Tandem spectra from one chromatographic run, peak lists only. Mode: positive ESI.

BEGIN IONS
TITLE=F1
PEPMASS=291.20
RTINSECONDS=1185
177.0842 4
203.2393 4
217.1546 5
229.1424 5
231.0834 12
233.0790 5
245.1259 15
246.0908 6
249.1886 6
255.0704 10
258.8719 6
263.2055 6
273.1207 100
274.0092 9
END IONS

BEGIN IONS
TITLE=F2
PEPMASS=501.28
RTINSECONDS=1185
373.1827 15
374.0921 5
423.3374 6
439.4207 7
441.2083 6
443.3662 5
447.1151 4
455.3518 11
456.1166 8
457.1183 12
465.2422 15
473.3967 5
483.1333 100
484.0520 19
END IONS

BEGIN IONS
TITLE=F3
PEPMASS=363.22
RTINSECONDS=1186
301.1970 6
303.2349 11
304.1616 4
305.0999 5
317.3726 14
318.2634 6
319.1180 10
327.1356 31
331.0587 4
344.1163 10
345.0781 100
346.1735 7
END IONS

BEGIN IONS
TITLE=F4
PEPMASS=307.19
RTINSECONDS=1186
195.0798 4
219.0687 13
232.9837 5
243.1620 6
246.7318 4
261.1078 17
265.0531 5
271.0496 16
289.1270 100
290.0508 7
END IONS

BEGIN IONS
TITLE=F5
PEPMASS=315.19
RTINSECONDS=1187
219.1076 4
241.1124 12
251.2677 5
253.1052 5
255.1588 8
259.1220 6
269.1080 21
271.2763 9
279.0301 15
283.1187 6
287.1790 9
297.1088 100
END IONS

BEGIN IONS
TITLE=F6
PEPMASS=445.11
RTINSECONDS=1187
357.0827 4
381.2355 11
382.2123 5
383.1187 7
398.9799 11
400.1806 9
401.2075 8
408.1132 11
409.1458 24
413.0936 5
415.0605 11
416.2143 7
426.1658 38
427.1677 100
428.9377 9
430.1390 84
431.2775 27
END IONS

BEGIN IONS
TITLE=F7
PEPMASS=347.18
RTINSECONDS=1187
258.9151 16
272.8403 21
283.2440 7
287.1264 11
289.0698 4
301.0948 13
302.0807 8
303.0904 7
305.1960 6
311.1381 14
329.0572 100
END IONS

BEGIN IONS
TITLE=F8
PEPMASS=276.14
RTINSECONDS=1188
186.0447 5
198.1895 6
216.0850 11
220.1038 7
230.1572 11
232.1756 5
234.0680 8
240.1823 4
248.0997 13
258.1096 100
259.0870 7
END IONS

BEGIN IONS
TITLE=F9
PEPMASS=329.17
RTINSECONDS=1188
132.9885 12
173.1268 5
189.1529 10
201.1062 20
202.1907 13
209.0462 13
217.0327 40
241.0073 7
253.1041 5
267.1053 5
269.3184 12
273.0901 6
283.2358 35
285.1563 9
287.1762 8
293.1053 9
301.2019 11
311.0495 100
END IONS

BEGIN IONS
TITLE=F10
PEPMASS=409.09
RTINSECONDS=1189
155.1291 4
163.1044 11
167.0637 8
169.1107 14
175.1486 4
177.0795 6
249.0220 13
267.1908 16
281.1518 100
345.3234 7
363.0991 7
365.2077 8
373.1919 10
390.1078 14
391.1119 55
392.1292 5
END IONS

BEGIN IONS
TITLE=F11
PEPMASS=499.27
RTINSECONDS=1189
371.2033 10
397.3455 5
411.3768 4
421.2160 4
435.1198 5
439.2515 8
453.2086 14
453.8454 5
455.2800 6
461.5557 4
463.0812 11
463.8781 4
469.1544 8
471.0487 6
481.0809 100
482.0504 12
END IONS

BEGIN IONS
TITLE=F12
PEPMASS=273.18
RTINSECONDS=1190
133.1129 7
159.1141 5
175.0594 5
199.1951 7
203.1275 6
213.0855 12
213.9691 5
215.1151 5
216.9806 8
227.1107 21
229.1107 7
231.0679 14
237.1481 4
241.0935 4
243.2787 6
245.1953 19
255.1200 100
256.1531 7
END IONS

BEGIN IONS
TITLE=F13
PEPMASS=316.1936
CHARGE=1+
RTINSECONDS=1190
169.0469 9
181.0298 4
186.0320 38
215.0774 100
229.2836 4
231.9968 44
242.0589 6
257.1292 5
258.0645 4
260.1011 5
270.1545 27
271.1548 4
272.0245 5
280.2194 9
298.0258 92
298.9820 9
END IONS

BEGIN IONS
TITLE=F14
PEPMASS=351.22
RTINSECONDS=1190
287.1252 7
290.8460 5
295.2958 6
297.0874 9
305.0964 11
307.1528 6
315.2445 24
319.1087 5
323.0882 6
333.1162 100
334.1061 10
END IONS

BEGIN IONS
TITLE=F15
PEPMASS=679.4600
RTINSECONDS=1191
259.1490 6
385.3105 6
484.1170 10
487.1119 9
505.4846 12
551.2697 9
614.9844 9
621.6038 29
622.8143 11
632.7621 9
633.9800 7
634.7943 11
635.3508 33
641.3431 8
643.3623 15
646.6866 11
661.0770 100
662.1256 11
END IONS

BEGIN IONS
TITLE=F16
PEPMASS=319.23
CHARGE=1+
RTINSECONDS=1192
241.1782 4
245.0773 5
254.9847 7
259.1023 9
273.0650 15
275.0676 6
283.1161 22
301.1364 100
END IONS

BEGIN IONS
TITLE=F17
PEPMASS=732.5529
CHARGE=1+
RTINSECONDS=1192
417.2240 20
427.1601 21
453.3174 36
467.8022 16
497.3953 18
515.2817 17
539.1336 16
579.0994 20
633.0797 44
651.5735 20
670.3483 32
681.9032 18
685.9669 20
689.0050 24
689.6255 23
696.1552 33
714.1726 100
715.5032 69
END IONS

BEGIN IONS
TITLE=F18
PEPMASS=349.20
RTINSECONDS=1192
267.1107 4
285.0849 9
289.1232 7
303.0795 17
305.1642 5
313.1122 25
317.1339 5
331.1878 100
332.1933 5
END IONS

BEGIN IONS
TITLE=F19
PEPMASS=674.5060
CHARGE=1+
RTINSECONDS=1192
367.1190 9
381.1481 10
391.1828 14
475.4795 13
513.3730 11
529.2998 9
613.3132 10
614.4682 12
617.4793 14
629.0773 11
631.2388 15
633.8762 15
638.1949 18
639.4590 25
647.1451 10
656.2289 100
657.1112 95
658.3295 15
END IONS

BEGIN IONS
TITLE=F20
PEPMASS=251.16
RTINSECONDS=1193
148.9651 5
190.9798 10
192.0115 5
195.0804 5
205.1136 12
209.0506 6
215.1884 7
233.0990 100
234.0899 5
END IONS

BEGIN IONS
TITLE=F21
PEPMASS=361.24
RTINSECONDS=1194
233.0626 4
263.1245 6
279.0291 5
297.1553 4
299.2284 6
301.1964 10
315.1362 21
316.0212 5
317.0569 11
325.0497 17
329.2025 6
332.9955 5
343.0831 100
344.1685 9
END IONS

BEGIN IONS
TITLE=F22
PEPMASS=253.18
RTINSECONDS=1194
174.9935 5
179.0634 4
193.1936 5
197.0753 13
207.1444 8
211.0817 4
216.9858 10
225.0427 9
235.0413 100
236.0549 6
END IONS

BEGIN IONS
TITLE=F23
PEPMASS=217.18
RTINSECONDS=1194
119.0689 8
123.0309 6
133.0571 7
144.9668 15
155.1403 7
157.1839 13
159.0913 10
160.9953 32
171.0802 44
173.0676 29
174.1589 10
175.1166 31
176.0240 18
185.0725 11
189.1079 40
198.9822 100
199.8522 19
202.0710 11
END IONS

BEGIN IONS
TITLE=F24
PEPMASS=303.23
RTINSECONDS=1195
148.9915 5
203.1496 4
207.0600 5
215.1553 4
229.0831 19
233.0758 4
239.1834 5
243.0537 6
257.0649 20
259.2461 6
267.0915 9
275.1197 6
285.0857 100
286.1707 5
END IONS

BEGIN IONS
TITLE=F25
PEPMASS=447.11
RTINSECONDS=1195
229.1385 5
344.9890 5
383.1172 13
393.0480 6
401.1798 22
402.3150 5
403.2858 10
405.2117 6
410.2855 9
411.1302 21
417.0872 16
418.0729 7
428.2529 57
429.0404 100
430.0003 5
431.1390 18
432.0776 94
433.1779 24
END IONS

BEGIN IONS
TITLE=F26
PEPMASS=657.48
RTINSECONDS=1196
423.1734 5
467.2874 7
497.8183 8
504.3190 5
511.1114 5
529.3384 13
530.2928 15
544.1061 6
569.3607 5
571.3017 5
585.2024 5
599.0367 14
603.0477 6
613.6211 6
621.3749 46
629.2872 12
639.1521 100
640.5225 16
END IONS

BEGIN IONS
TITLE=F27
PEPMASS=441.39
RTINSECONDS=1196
269.1128 4
313.2404 5
359.3775 5
377.2697 4
379.3170 6
381.4370 5
382.9753 4
395.1187 14
396.0778 8
397.3200 7
398.2213 5
405.1777 9
423.2211 100
424.2979 14
END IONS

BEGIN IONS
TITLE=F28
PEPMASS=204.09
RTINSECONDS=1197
125.9568 66
137.9664 6
144.0405 6
162.0785 5
167.9360 33
176.1463 6
185.9617 100
187.0873 6
END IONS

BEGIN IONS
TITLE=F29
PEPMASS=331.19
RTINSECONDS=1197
203.1821 4
243.1017 4
267.2699 4
269.2199 6
271.1728 8
274.9598 5
285.1295 17
287.1519 9
295.0771 16
303.1575 8
313.1177 100
END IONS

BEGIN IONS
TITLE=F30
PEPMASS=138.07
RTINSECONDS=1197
93.9680 7
94.9737 9
95.9423 100
96.9673 36
106.8634 4
109.9855 37
111.0535 12
120.1345 40
120.9123 19
END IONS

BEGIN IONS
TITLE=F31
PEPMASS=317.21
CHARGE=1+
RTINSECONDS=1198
216.0302 5
217.0495 5
239.2372 5
243.1650 7
257.1116 9
271.1035 24
272.1275 5
275.1072 5
281.1393 15
284.8331 4
289.0747 5
299.1064 100
END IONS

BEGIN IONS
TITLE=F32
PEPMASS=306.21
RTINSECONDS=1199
174.0828 19
185.0788 4
190.1503 4
192.0741 16
230.2643 5
260.1738 6
270.1537 11
278.0823 6
287.1732 6
288.1393 100
289.0670 20
END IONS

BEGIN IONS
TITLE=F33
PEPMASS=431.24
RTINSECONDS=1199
295.0346 4
319.0894 14
367.2282 5
369.1765 6
371.2337 5
373.1744 5
385.1907 17
387.0816 8
395.2096 24
412.1770 4
413.0245 100
414.2235 6
END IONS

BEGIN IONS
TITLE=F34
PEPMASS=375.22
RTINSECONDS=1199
247.0584 7
248.0932 6
259.1575 6
261.2775 5
269.2355 6
273.0846 5
301.0395 7
313.2450 5
315.1791 13
317.1472 5
329.1365 24
330.0101 5
331.2612 6
339.1665 22
347.3147 6
356.1533 20
357.0899 100
358.1355 11
END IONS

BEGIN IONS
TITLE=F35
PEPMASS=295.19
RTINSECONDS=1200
161.1246 6
195.1651 7
220.9932 67
233.0851 4
235.0262 5
237.1078 8
239.0386 33
249.1117 22
251.0112 9
253.1660 4
259.1874 13
267.1988 10
277.0850 100
277.9846 6
END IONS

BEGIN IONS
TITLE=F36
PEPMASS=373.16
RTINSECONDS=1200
261.2088 8
303.1079 13
313.1754 6
323.1834 14
327.0480 8
328.2231 5
329.1767 9
337.0567 6
341.0589 18
353.9774 10
355.0259 100
END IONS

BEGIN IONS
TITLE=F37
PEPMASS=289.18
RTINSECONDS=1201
150.9881 16
203.1356 4
209.0880 5
211.0105 4
213.0992 5
215.1130 5
225.1570 8
229.1552 10
231.0760 4
233.1386 8
243.1148 17
245.1658 5
247.1465 6
253.1516 11
257.1217 4
261.1621 8
271.0693 100
272.0484 6
END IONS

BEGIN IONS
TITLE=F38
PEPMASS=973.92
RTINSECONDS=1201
379.1347 5
433.3845 5
499.0156 14
512.9492 12
549.7737 7
551.1887 16
565.4123 11
587.4578 9
615.0515 8
615.8663 4
674.3621 5
831.5215 22
883.1364 6
891.2297 15
922.9056 13
929.4034 46
935.0839 12
955.4408 100
END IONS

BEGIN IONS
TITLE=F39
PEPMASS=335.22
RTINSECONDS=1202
247.1976 4
261.2875 5
270.9501 5
273.2483 5
275.2022 5
289.0595 18
291.1292 4
299.1610 22
307.2018 6
317.1175 100
END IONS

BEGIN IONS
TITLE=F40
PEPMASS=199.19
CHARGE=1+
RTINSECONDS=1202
68.9979 9
81.9700 10
82.9908 13
83.9008 10
98.0336 17
107.0378 9
111.1213 9
122.1244 8
135.9331 7
139.0802 9
140.0797 9
143.1175 7
153.0232 14
157.0329 28
163.1388 7
170.9880 31
181.0588 100
181.9230 16
END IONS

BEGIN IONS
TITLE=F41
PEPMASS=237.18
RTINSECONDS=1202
98.8978 5
123.1602 4
149.0676 5
177.0482 7
181.0476 10
191.0975 7
195.1589 11
201.0541 14
209.0609 12
219.0623 100
END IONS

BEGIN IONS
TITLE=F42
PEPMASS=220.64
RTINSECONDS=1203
137.9058 11
160.0215 8
161.0751 28
163.0590 11
164.0867 9
165.1250 8
174.1998 10
175.0782 24
176.0442 18
177.0543 17
178.1616 31
179.0634 37
192.0451 19
193.1035 19
202.0709 72
202.9615 100
203.9551 26
204.9937 10
END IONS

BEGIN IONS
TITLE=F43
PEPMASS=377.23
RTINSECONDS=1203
213.1412 5
221.0266 12
231.0699 8
249.0847 24
303.1417 4
312.9841 6
317.0383 5
331.1059 15
333.2609 6
341.1178 15
345.0090 4
358.4004 11
359.0606 100
359.8773 9
END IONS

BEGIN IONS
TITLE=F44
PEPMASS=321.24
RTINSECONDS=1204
237.1123 4
257.2326 5
261.0977 7
275.1122 12
277.1302 7
279.1399 5
285.0656 24
289.0995 6
293.1554 7
303.1027 100
303.9614 5
END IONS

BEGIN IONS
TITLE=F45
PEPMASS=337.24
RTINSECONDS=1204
173.1041 5
263.1678 7
273.2729 8
277.1054 6
282.9823 4
291.1910 15
292.1520 6
293.1657 4
301.0583 14
319.0859 100
320.0061 9
END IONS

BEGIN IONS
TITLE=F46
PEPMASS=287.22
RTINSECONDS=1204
199.0140 5
213.1779 5
217.1445 4
227.0539 10
229.1307 6
241.0189 14
245.1485 6
251.1131 7
259.1140 9
269.0887 100
269.9822 9
END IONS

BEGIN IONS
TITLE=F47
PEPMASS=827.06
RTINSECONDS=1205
332.3391 19
446.4880 34
455.4779 25
475.4545 20
477.0646 53
536.9672 22
626.1798 19
675.3045 27
695.0850 24
736.4020 23
762.3320 28
766.4454 46
780.9755 20
790.3418 27
791.3192 27
797.0714 41
808.3985 48
808.9204 100
END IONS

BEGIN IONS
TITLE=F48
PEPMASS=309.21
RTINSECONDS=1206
245.2386 6
247.0436 4
249.1281 6
251.0067 4
263.0576 17
264.1885 4
273.1333 15
281.1346 10
290.1718 6
291.1309 100
292.1367 8
END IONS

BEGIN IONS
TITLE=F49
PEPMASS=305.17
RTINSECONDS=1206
231.0900 5
243.2072 4
245.1751 5
259.1196 19
260.9288 4
269.1089 11
277.1845 7
286.1068 6
287.0986 100
287.9580 8
END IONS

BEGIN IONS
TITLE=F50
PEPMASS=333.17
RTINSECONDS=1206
249.1391 4
259.1592 4
273.1507 4
286.9940 18
289.0678 7
291.1171 6
297.1339 13
305.2394 4
315.1641 100
END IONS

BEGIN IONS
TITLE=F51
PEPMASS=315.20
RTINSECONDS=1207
187.0669 4
188.0261 10
217.1272 5
219.2028 4
231.1302 8
241.0544 11
245.0551 4
251.2116 5
253.1049 6
255.1587 8
259.0622 10
269.1434 20
271.1082 7
273.1727 12
279.1273 10
287.1632 11
297.1296 100
END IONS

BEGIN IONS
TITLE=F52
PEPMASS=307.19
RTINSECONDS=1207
215.0993 4
219.2087 12
247.1226 9
249.1867 4
261.0795 16
263.0750 5
265.1747 5
271.1347 14
274.9993 4
279.1190 6
289.0794 100
290.2042 9
END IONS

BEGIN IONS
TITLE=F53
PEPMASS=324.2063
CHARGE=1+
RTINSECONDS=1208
108.9839 5
125.0527 4
136.9332 14
154.9837 11
171.0661 12
261.2160 4
263.1428 7
265.0773 8
268.0392 15
269.0956 68
279.1567 9
280.2207 4
281.1505 6
289.0765 13
297.1414 6
307.0959 100
END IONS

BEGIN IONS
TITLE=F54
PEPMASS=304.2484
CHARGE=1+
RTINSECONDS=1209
202.1796 5
204.8683 4
230.1402 5
241.9996 7
244.1536 6
245.1458 4
248.0156 6
258.0840 15
259.0842 18
260.2332 10
261.0712 5
262.1761 7
267.9141 4
269.1189 12
275.1575 4
276.2831 6
286.1163 95
287.0602 100
END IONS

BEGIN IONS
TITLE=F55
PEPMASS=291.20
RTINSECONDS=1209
203.1116 5
213.1702 6
229.1975 5
231.0732 12
245.1776 10
247.0528 5
248.9763 9
255.1970 8
263.0941 12
273.1344 100
274.1199 10
END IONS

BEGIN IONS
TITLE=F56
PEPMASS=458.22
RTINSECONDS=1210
219.2013 11
233.8873 5
331.1110 6
377.1512 5
379.1329 4
396.3876 11
397.2135 6
398.0704 5
413.2588 15
414.1729 21
421.1807 8
422.1697 80
423.0155 7
439.1712 51
440.2262 100
441.1351 15
END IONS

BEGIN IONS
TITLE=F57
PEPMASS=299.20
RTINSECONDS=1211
203.0543 7
211.0821 6
214.9633 4
221.0822 5
225.2500 5
239.2000 14
243.0583 15
253.2107 29
257.0453 9
263.1150 8
271.1666 14
281.1054 100
282.0139 9
END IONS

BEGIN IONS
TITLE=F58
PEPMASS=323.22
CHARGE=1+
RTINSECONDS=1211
195.0989 5
263.0336 5
268.0860 6
277.1031 12
287.0206 16
291.0496 6
295.2524 7
305.1358 100
END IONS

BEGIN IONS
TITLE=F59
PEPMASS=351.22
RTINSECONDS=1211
265.0723 6
273.2265 4
287.2263 8
289.1103 5
305.1119 27
306.1986 10
307.1892 6
315.2211 21
323.1655 5
332.2059 4
333.0843 100
334.1033 9
END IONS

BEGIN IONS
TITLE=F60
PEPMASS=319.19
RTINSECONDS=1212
241.1782 6
245.1447 8
255.1044 7
257.1811 5
259.0504 10
273.1256 17
274.2751 4
275.1180 8
277.1119 5
283.1636 21
291.1621 7
301.1362 100
302.0647 10
END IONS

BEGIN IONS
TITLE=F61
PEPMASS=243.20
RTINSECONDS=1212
183.1456 5
187.1997 5
197.0034 8
200.1115 6
201.1339 6
207.0939 13
215.1587 11
225.0856 100
226.1014 5
END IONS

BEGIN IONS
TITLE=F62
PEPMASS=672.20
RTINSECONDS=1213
455.9946 14
491.1291 40
502.3356 12
527.4207 11
535.7338 22
537.0566 11
543.2945 29
545.2358 14
566.1464 20
578.4494 11
609.1635 20
626.2330 21
627.2036 17
628.4265 12
635.9041 23
653.0398 82
654.2567 100
655.2142 27
END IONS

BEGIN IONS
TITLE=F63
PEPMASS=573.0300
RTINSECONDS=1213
433.2747 7
445.2945 14
482.2070 7
491.2816 7
509.0312 8
511.1822 6
513.3547 12
514.4911 7
519.2779 11
527.0507 21
528.3596 21
529.3667 13
536.1728 6
537.1790 50
541.2658 6
554.1699 71
555.1774 100
556.2089 15
END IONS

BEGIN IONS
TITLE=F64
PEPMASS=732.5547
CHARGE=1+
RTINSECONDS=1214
279.3112 12
353.1412 9
387.2935 10
395.3831 22
407.1271 14
500.1811 9
555.9589 15
569.2450 10
585.4050 11
586.9417 15
604.9436 14
688.3384 21
695.9924 17
697.0820 30
713.3497 21
714.2722 100
714.8593 10
715.5541 19
END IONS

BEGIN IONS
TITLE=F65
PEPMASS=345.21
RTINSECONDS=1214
215.1840 7
229.0432 5
247.2925 7
263.0454 5
271.0938 5
281.1903 7
282.9884 7
285.1539 14
286.0717 6
287.0623 5
299.1664 22
301.0670 9
303.2000 5
309.1246 17
313.0716 8
317.1448 8
327.1074 100
328.2999 13
END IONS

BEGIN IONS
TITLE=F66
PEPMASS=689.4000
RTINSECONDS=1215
434.0362 13
462.4380 12
543.3240 13
561.1456 30
569.2932 10
601.2273 17
607.1456 16
609.4048 13
616.1558 19
626.1150 21
636.5766 15
641.0258 13
645.2781 17
652.3691 10
652.9310 13
670.4976 27
671.2631 100
672.1086 13
END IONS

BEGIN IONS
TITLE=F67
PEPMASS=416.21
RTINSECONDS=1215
246.0713 12
271.2870 10
334.0328 14
335.0541 11
336.2017 14
338.9688 27
353.1155 21
356.0364 13
357.1462 51
358.2669 18
369.9338 31
371.3087 37
372.1742 39
380.2519 31
397.1308 34
397.6771 17
398.2006 100
399.1201 49
END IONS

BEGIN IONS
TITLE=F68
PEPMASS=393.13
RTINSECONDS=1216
247.1140 5
268.1171 6
329.2843 7
333.1400 5
339.1340 7
347.0786 12
348.8091 8
349.3311 5
357.0590 15
361.2005 9
374.0204 8
375.1255 100
END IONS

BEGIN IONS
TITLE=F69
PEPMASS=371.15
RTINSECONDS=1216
245.0937 7
246.0960 84
247.2095 9
309.2287 4
311.0794 8
321.1681 18
325.0882 12
326.1963 9
329.0449 4
335.0905 17
339.0683 100
343.1766 7
352.1364 21
353.0158 71
354.0674 7
357.0512 9
END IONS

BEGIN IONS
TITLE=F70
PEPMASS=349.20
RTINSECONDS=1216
253.1262 5
257.1177 5
267.3065 4
285.1464 6
287.1451 7
289.0898 5
303.0997 14
313.0150 15
317.1842 5
331.0836 100
END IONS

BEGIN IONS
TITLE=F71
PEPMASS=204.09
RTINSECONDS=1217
126.0013 54
138.0345 15
144.0830 7
167.9532 47
176.1740 5
186.0409 100
END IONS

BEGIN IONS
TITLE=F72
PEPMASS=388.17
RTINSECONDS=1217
246.1018 5
339.0153 22
352.1197 8
353.1841 5
369.3022 7
370.1293 29
371.0200 100
END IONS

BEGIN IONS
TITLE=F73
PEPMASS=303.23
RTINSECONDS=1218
229.0757 4
243.1466 11
247.0425 5
257.0373 15
258.1227 4
267.1448 10
275.1587 7
285.0758 100
285.8622 7
END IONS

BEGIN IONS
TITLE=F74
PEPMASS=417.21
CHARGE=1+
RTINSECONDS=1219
339.0195 5
340.0306 9
353.0718 6
355.0985 6
357.0811 6
371.2234 11
372.2560 10
373.1047 7
381.3004 14
387.2999 5
389.1525 8
398.1858 5
399.0146 100
END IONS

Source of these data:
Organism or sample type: Spheciospongia vesparium
Instrument: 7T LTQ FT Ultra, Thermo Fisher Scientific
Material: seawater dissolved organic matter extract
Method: reverse phase LC, positive ESI, FT-ICR
Setting: near-shore hard bottom reef
Treatment: inhalant reef water
Study: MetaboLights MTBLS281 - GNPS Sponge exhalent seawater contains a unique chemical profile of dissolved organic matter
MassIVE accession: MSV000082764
